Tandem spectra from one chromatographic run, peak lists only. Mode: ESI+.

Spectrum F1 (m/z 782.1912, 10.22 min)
167.051=11%; 169.052=11%; 223.059=11%; 299.059=18%; 300.067=13%; 301.061=11%; 355.065=12%; 356.069=24%; 357.068=43%; 359.066=11%; 372.094=10%; 373.088=20%; 447.112=11%; 782.189=100%.

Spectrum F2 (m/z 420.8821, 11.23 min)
80.948=24%; 82.942=12%; 90.976=70%; 134.998=17%; 148.934=10%; 158.964=100%; 175.033=14%; 176.064=29%; 184.886=9%; 216.919=33%; 217.079=24%; 218.919=29%; 226.954=31%; 321.134=11%.

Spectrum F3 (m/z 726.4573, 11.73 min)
685.435=100%; 686.438=41%; 687.440=12%.

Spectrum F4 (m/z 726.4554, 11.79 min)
226.949=3%; 685.439=100%; 686.440=38%; 687.456=13%.

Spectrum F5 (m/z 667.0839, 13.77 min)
540.000=13%; 542.958=5%; 622.029=100%; 623.026=11%.

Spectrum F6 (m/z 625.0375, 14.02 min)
393.969=3%; 413.974=3%; 475.997=3%; 477.989=8%; 540.006=16%; 558.016=4%; 622.028=100%; 623.033=28%.

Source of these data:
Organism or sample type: Mus musculus
MS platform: maXis
Run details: background: antibiotic treated (ampicillin, vancomycin, neomycin, metronidazole); extract: methanol-water (7:3); health: healthy; method: C18 reverse phase, ESI positive, maXis Impact HD
Study: Antibiotic Mice All Tissue
Keywords: Antibiotics, Bile Acids, Mice tissue
Repository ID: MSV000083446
